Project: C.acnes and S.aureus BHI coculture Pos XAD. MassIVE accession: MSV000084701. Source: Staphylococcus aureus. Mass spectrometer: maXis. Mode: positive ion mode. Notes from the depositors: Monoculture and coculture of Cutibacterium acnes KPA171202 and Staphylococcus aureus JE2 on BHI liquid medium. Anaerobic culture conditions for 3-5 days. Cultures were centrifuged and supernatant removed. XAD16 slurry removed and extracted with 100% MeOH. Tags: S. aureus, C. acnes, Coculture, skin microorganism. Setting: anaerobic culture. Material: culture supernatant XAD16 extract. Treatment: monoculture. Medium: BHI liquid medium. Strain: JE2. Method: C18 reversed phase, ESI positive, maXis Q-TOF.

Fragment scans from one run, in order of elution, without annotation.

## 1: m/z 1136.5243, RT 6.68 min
397.2068 : 39
496.2768 : 36
610.3205 : 25
709.3877 : 23
825.4349 : 62
826.4376 : 37
923.4130 : 94
924.4156 : 49
1038.5490 : 28
1136.5275 : 100

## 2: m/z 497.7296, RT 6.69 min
116.0716 : 100
120.0823 : 24
136.0775 : 36
198.0853 : 19
233.1281 : 57
244.0913 : 45
248.0870 : 31
261.1224 : 31
359.1200 : 53
461.1712 : 23

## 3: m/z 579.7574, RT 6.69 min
155.0820 : 10
169.0972 : 16
186.1244 : 100
187.1272 : 9
201.1261 : 19
208.1019 : 6
214.1189 : 28
284.1236 : 35
312.1552 : 10
397.2039 : 17

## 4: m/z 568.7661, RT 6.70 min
141.1039 : 13
169.0979 : 17
186.1243 : 100
201.1235 : 41
214.1196 : 22
284.1243 : 64
312.1552 : 29
369.2120 : 20
397.2083 : 42
496.2784 : 14

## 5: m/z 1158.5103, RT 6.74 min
227.1011 : 8
244.1256 : 13
326.2172 : 8
344.1878 : 7
923.4089 : 7
1060.5394 : 24
1061.5223 : 14
1062.5394 : 7
1136.5013 : 10
1158.5074 : 100

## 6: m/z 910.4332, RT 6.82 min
227.1006 : 3
229.1546 : 9
244.1187 : 4
296.1978 : 3
383.2321 : 4
384.2297 : 6
405.2081 : 5
649.3273 : 5
797.3502 : 9
910.4314 : 100

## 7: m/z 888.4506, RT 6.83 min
155.0832 : 6
229.1551 : 69
230.1579 : 10
286.1772 : 29
337.2201 : 7
344.1790 : 8
359.1593 : 32
360.1624 : 7
383.2269 : 100
384.2294 : 19

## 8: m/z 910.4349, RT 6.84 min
147.0777 : 4
229.1520 : 12
244.1284 : 7
245.1246 : 6
383.2253 : 7
384.2329 : 8
649.3313 : 4
797.3426 : 9
798.3582 : 5
910.4330 : 100

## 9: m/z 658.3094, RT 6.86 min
227.0980 : 3
229.1539 : 4
245.1133 : 100
246.1174 : 13
247.1182 : 3
267.1332 : 27
268.1376 : 5
303.1786 : 4
386.2125 : 3
397.2047 : 3

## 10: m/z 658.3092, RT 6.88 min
120.0810 : 5
177.1106 : 3
211.1446 : 4
229.1548 : 5
244.1301 : 4
245.1131 : 100
246.1184 : 12
267.1323 : 37
268.1408 : 6
303.1836 : 3

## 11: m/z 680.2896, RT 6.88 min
133.0908 : 18
147.0781 : 16
187.1125 : 17
211.1449 : 16
229.1539 : 35
230.1151 : 39
244.1273 : 21
551.2540 : 29
622.0292 : 55
680.2909 : 100

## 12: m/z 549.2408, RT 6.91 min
133.0627 : 16
167.0845 : 15
229.1558 : 100
230.1588 : 14
241.0808 : 27
244.0927 : 21
258.1073 : 15
355.1258 : 17
369.1416 : 18
374.1604 : 14

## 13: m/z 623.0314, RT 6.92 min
393.9695 : 25
413.9767 : 17
415.9755 : 13
455.9889 : 17
475.9934 : 19
477.9893 : 33
540.0056 : 100
541.0087 : 12
558.0160 : 31
623.0320 : 95

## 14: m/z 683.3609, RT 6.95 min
133.0605 : 3
213.0869 : 12
230.1137 : 100
231.1166 : 10
244.1281 : 2
327.1889 : 5
329.1804 : 3
355.1839 : 11
356.1911 : 2
622.0252 : 3

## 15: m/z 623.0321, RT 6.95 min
331.9521 : 13
393.9714 : 20
413.9768 : 12
455.9871 : 18
475.9927 : 19
477.9912 : 32
540.0062 : 96
541.0082 : 14
558.0152 : 28
623.0315 : 100

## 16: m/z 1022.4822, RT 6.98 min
284.1236 : 20
383.1968 : 25
397.2062 : 26
468.2802 : 17
496.2758 : 48
497.2705 : 15
595.3427 : 49
924.5080 : 44
925.5087 : 25
1022.4818 : 100

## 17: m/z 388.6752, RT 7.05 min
136.0782 : 73
137.0793 : 11
141.0707 : 11
159.0789 : 26
185.0931 : 21
197.1271 : 100
203.1032 : 80
204.1043 : 10
225.1250 : 17
340.1457 : 17

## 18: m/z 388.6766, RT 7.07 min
136.0772 : 56
159.0789 : 21
185.0948 : 13
187.0684 : 7
197.1286 : 100
203.1030 : 86
204.1038 : 7
225.1255 : 34
340.1476 : 12
348.1592 : 7

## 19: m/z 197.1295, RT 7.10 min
110.0714 : 70
121.0787 : 98
124.1172 : 74
139.0868 : 65
143.0752 : 77
154.0737 : 71
169.1331 : 83
170.1173 : 50
172.1169 : 51
184.1024 : 100

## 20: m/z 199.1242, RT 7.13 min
98.0634 : 6
121.0772 : 23
139.0898 : 19
154.0712 : 9
155.0714 : 6
182.0930 : 11
183.0965 : 10
184.0997 : 15
185.1026 : 7
199.1242 : 100

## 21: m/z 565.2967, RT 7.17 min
193.0978 : 69
194.1033 : 12
213.0882 : 17
221.0920 : 20
226.1183 : 30
230.1145 : 100
231.1126 : 14
243.1328 : 11
446.2089 : 10
468.2416 : 16

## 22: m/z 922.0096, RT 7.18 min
155.0820 : 9
183.1260 : 7
203.1014 : 7
212.1037 : 6
215.1352 : 7
227.0971 : 6
229.1590 : 11
230.1100 : 11
244.1294 : 8
922.0150 : 100

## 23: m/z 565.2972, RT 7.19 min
193.0973 : 68
213.0870 : 19
221.0930 : 30
222.0930 : 13
226.1192 : 41
230.1136 : 100
231.1129 : 11
339.2056 : 12
446.1996 : 21
468.2455 : 27

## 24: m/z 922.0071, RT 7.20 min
229.1509 : 6
230.1176 : 11
244.1290 : 11
274.0977 : 6
360.1917 : 6
409.1505 : 6
411.1789 : 6
583.3136 : 9
820.3227 : 9
922.0109 : 100

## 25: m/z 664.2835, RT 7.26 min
136.0750 : 49
203.1035 : 100
204.1034 : 12
211.1517 : 6
229.1547 : 9
245.1176 : 8
284.1331 : 7
296.1251 : 6
416.1804 : 6
622.0488 : 6

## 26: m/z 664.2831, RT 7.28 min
131.0711 : 7
133.0836 : 7
136.0766 : 43
137.0799 : 10
185.0955 : 10
203.1036 : 100
204.1259 : 7
223.1167 : 6
229.1639 : 11
622.0241 : 7

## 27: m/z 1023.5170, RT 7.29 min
229.1571 : 13
230.1135 : 7
245.1108 : 13
376.1866 : 6
383.2253 : 10
583.3226 : 6
696.3603 : 6
781.4697 : 8
926.4894 : 5
1023.5150 : 100

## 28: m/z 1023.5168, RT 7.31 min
211.1479 : 11
229.1597 : 11
245.1101 : 24
383.2263 : 19
397.1956 : 12
583.3242 : 10
595.3438 : 13
686.2645 : 10
828.4394 : 12
1023.5165 : 100

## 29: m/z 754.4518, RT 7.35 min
174.1260 : 8
229.1488 : 11
244.1310 : 100
245.1285 : 10
287.2110 : 26
315.2053 : 67
344.1785 : 9
412.2570 : 10
440.2516 : 9
511.3245 : 10

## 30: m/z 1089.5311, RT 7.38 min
229.1568 : 16
233.1289 : 18
261.1224 : 41
376.1848 : 100
377.1957 : 21
454.2001 : 45
573.2607 : 27
601.2592 : 62
602.2622 : 17
714.3480 : 29

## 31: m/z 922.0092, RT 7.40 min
229.1550 : 11
230.1156 : 9
244.1281 : 11
344.1414 : 7
439.3003 : 6
440.2550 : 8
472.2939 : 16
473.3084 : 9
498.2153 : 7
922.0161 : 100

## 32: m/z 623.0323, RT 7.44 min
331.9560 : 17
393.9691 : 21
413.9739 : 17
415.9709 : 16
455.9870 : 22
475.9931 : 24
477.9907 : 42
540.0066 : 100
558.0148 : 34
623.0319 : 91

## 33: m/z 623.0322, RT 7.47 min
393.9701 : 30
413.9749 : 19
415.9724 : 16
455.9851 : 22
475.9910 : 22
477.9899 : 41
540.0063 : 99
541.0117 : 14
558.0160 : 31
623.0318 : 100

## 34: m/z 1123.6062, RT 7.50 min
295.1629 : 48
344.1810 : 65
392.2159 : 59
472.2412 : 43
539.2852 : 100
540.2913 : 35
583.3222 : 48
584.3262 : 28
652.3719 : 71
653.3761 : 41

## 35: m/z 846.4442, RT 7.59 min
119.0876 : 51
120.0858 : 4
135.0795 : 16
147.0654 : 5
229.1563 : 4
281.1364 : 15
415.2097 : 34
416.2170 : 11
437.1917 : 100
438.1967 : 5

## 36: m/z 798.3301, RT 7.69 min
203.1008 : 21
230.1134 : 10
245.1161 : 8
441.1831 : 9
459.1840 : 39
460.1825 : 8
461.1993 : 9
556.2073 : 17
574.2054 : 12
798.3329 : 100

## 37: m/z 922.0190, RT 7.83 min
188.1146 : 6
211.1441 : 9
229.1563 : 11
245.1131 : 8
246.1206 : 7
410.2147 : 7
790.0292 : 7
820.3232 : 7
860.7758 : 6
922.0162 : 100

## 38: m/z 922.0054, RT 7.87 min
116.0753 : 8
147.9930 : 7
172.0990 : 7
215.1371 : 8
244.1312 : 16
327.0290 : 9
749.3055 : 7
820.2977 : 11
919.4586 : 7
922.0116 : 100

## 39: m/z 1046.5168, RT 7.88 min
229.0981 : 5
245.1127 : 6
268.1270 : 5
295.1621 : 4
437.1688 : 4
583.3182 : 4
652.3717 : 5
653.3629 : 4
798.3210 : 4
1046.5154 : 100

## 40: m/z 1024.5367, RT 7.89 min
245.1149 : 64
295.1647 : 57
373.1690 : 28
392.2169 : 83
511.2920 : 40
539.2863 : 100
540.2944 : 30
583.3231 : 44
652.3708 : 65
653.3733 : 25

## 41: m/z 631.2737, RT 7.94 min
183.0954 : 7
184.0770 : 22
229.0965 : 100
230.0968 : 16
241.0811 : 16
255.1491 : 14
258.1064 : 18
259.1089 : 8
283.1462 : 6
328.1693 : 7

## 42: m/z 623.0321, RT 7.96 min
331.9522 : 15
393.9727 : 20
413.9741 : 13
415.9724 : 16
455.9871 : 20
475.9938 : 21
477.9892 : 39
540.0070 : 89
558.0167 : 35
623.0306 : 100

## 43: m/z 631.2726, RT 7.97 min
147.0780 : 5
183.0915 : 6
184.0763 : 17
229.0978 : 100
230.1007 : 13
240.0938 : 4
241.0801 : 10
258.1085 : 18
276.1146 : 5
328.1636 : 5

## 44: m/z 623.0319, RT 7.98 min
351.9597 : 16
393.9713 : 20
413.9744 : 14
415.9745 : 18
455.9888 : 18
475.9937 : 19
477.9908 : 36
540.0051 : 100
558.0180 : 33
623.0328 : 92

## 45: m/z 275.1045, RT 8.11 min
147.0458 : 26
156.0815 : 22
157.0847 : 10
168.0860 : 22
184.0766 : 100
185.0782 : 12
185.1133 : 9
202.0860 : 44
203.1140 : 11
260.1263 : 10

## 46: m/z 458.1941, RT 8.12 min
139.0467 : 7
183.1474 : 9
184.0847 : 7
185.0766 : 10
202.0556 : 14
203.0582 : 10
229.1541 : 100
230.1573 : 14
231.1556 : 6
280.1463 : 7

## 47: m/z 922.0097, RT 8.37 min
244.1273 : 12
245.1126 : 8
343.1807 : 7
365.2223 : 8
400.1534 : 8
455.2414 : 7
555.3347 : 6
577.2654 : 6
644.2033 : 6
922.0130 : 100

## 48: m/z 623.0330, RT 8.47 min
331.9560 : 18
393.9738 : 27
415.9733 : 16
455.9875 : 18
475.9939 : 22
477.9915 : 40
540.0065 : 100
541.0078 : 15
558.0163 : 31
623.0311 : 94

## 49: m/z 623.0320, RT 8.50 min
393.9699 : 24
413.9780 : 17
415.9734 : 16
455.9887 : 20
475.9909 : 21
477.9901 : 45
540.0062 : 90
541.0071 : 15
558.0141 : 31
623.0319 : 100

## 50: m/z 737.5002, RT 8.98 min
211.1430 : 5
305.1211 : 5
329.1072 : 4
339.1353 : 5
353.1570 : 4
391.0505 : 4
437.1940 : 11
438.2054 : 4
622.3502 : 4
737.5046 : 100

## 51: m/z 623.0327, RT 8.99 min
393.9683 : 27
413.9769 : 19
415.9707 : 20
455.9877 : 23
475.9945 : 20
477.9902 : 52
540.0042 : 100
541.0081 : 15
558.0151 : 34
623.0307 : 84

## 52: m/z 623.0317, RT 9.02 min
331.9559 : 9
393.9724 : 20
413.9745 : 18
415.9756 : 14
455.9853 : 18
475.9945 : 18
477.9875 : 35
540.0044 : 100
558.0148 : 31
623.0327 : 79

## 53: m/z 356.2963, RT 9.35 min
96.9928 : 41
119.0598 : 39
123.0479 : 48
133.0678 : 100
137.0654 : 69
147.0764 : 48
149.0633 : 72
152.0857 : 66
238.0802 : 35
315.2628 : 36

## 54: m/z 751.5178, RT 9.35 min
170.9505 : 1
175.1467 : 1
238.0774 : 1
244.1302 : 1
257.1325 : 2
318.1217 : 1
594.2469 : 1
639.2794 : 1
749.2820 : 1
751.5210 : 100

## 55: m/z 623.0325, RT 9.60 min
393.9689 : 23
413.9742 : 16
415.9725 : 18
455.9847 : 16
475.9947 : 20
477.9901 : 31
540.0058 : 98
541.0043 : 10
558.0139 : 27
623.0298 : 100

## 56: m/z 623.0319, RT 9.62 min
393.9722 : 28
413.9776 : 12
415.9722 : 18
455.9869 : 22
475.9962 : 21
477.9871 : 43
540.0046 : 100
558.0147 : 36
620.4493 : 12
623.0298 : 90

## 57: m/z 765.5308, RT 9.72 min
123.0463 : 2
175.0850 : 2
376.3138 : 3
387.2341 : 2
490.1542 : 2
542.2411 : 2
587.5521 : 2
762.4286 : 2
763.3859 : 2
765.5340 : 100

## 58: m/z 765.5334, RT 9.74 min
131.0756 : 2
187.1039 : 2
197.0813 : 2
207.2138 : 2
245.0107 : 2
377.2481 : 2
437.1993 : 3
463.2499 : 2
731.1732 : 2
765.5349 : 100

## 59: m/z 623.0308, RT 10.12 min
331.9518 : 17
393.9704 : 30
413.9745 : 16
415.9718 : 12
455.9891 : 20
475.9892 : 17
477.9895 : 37
540.0057 : 100
558.0167 : 23
623.0334 : 91

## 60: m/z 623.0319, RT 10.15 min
393.9681 : 22
413.9755 : 16
415.9723 : 18
455.9848 : 16
475.9954 : 28
477.9903 : 41
540.0058 : 100
541.0137 : 15
558.0168 : 33
623.0325 : 97

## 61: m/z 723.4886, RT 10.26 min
439.1989 : 13
495.2649 : 47
496.2668 : 21
551.3240 : 43
552.3270 : 16
607.3881 : 38
608.3890 : 11
663.4514 : 14
685.4340 : 100
686.4337 : 26

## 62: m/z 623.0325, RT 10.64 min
393.9690 : 27
413.9726 : 21
415.9751 : 14
455.9859 : 23
475.9915 : 20
477.9924 : 42
540.0061 : 100
541.0068 : 12
558.0195 : 31
623.0334 : 99

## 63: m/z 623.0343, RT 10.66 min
331.9537 : 11
393.9746 : 24
413.9746 : 21
415.9758 : 14
455.9874 : 24
475.9976 : 18
477.9846 : 27
540.0071 : 100
558.0143 : 43
623.0302 : 78

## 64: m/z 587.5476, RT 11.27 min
135.0030 : 7
144.9895 : 7
214.9823 : 6
275.0625 : 7
300.0827 : 6
352.1618 : 6
397.3106 : 6
427.1550 : 9
440.1898 : 6
587.5488 : 100

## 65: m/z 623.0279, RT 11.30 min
331.9477 : 14
393.9710 : 24
415.9790 : 17
455.9969 : 18
475.9900 : 30
477.9886 : 46
540.0078 : 100
541.0217 : 20
558.0165 : 29
623.0297 : 95

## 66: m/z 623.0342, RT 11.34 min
331.9504 : 16
393.9683 : 21
413.9785 : 14
415.9656 : 14
455.9870 : 15
475.9958 : 14
477.9836 : 31
540.0014 : 100
541.0103 : 12
558.0138 : 41

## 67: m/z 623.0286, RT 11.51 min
125.9887 : 16
349.9590 : 19
393.9755 : 35
413.9795 : 23
455.9803 : 36
475.9893 : 37
477.9928 : 38
540.0065 : 91
558.0172 : 34
623.0319 : 100

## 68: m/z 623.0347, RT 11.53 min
168.0019 : 10
254.9278 : 10
291.9395 : 15
411.9818 : 11
457.9804 : 10
475.9908 : 29
477.9925 : 27
540.0040 : 65
558.0187 : 28
623.0308 : 100

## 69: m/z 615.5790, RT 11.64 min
132.9885 : 5
164.9931 : 4
229.1321 : 5
251.0251 : 5
252.0461 : 4
336.1034 : 4
417.2869 : 5
471.2459 : 5
559.5201 : 8
615.5778 : 100

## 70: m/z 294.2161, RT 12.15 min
125.0691 : 24
134.0994 : 10
137.0706 : 29
164.9979 : 11
193.1318 : 19
221.1654 : 34
247.1415 : 27
249.1620 : 100
250.1589 : 19
294.2169 : 25

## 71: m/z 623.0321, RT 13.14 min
331.9496 : 10
393.9705 : 17
413.9764 : 13
415.9693 : 13
455.9850 : 16
475.9965 : 18
477.9902 : 27
540.0051 : 89
558.0173 : 33
623.0314 : 100

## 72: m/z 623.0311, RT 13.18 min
331.9559 : 17
351.9576 : 11
393.9713 : 22
413.9797 : 16
455.9872 : 16
475.9916 : 19
477.9871 : 36
540.0065 : 100
558.0164 : 38
623.0351 : 88

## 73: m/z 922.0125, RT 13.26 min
155.0824 : 10
216.0708 : 6
217.1245 : 6
229.1515 : 6
274.0869 : 12
341.1873 : 6
350.1744 : 6
411.1871 : 7
439.2746 : 9
922.0189 : 100

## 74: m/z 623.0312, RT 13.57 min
331.9540 : 12
393.9706 : 22
413.9779 : 17
415.9731 : 14
455.9875 : 17
475.9934 : 26
477.9890 : 39
540.0063 : 100
558.0161 : 35
623.0326 : 94

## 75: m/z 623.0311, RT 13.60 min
331.9552 : 12
393.9718 : 23
413.9745 : 14
415.9741 : 14
455.9850 : 18
475.9929 : 22
477.9885 : 41
540.0045 : 97
558.0156 : 32
623.0316 : 100
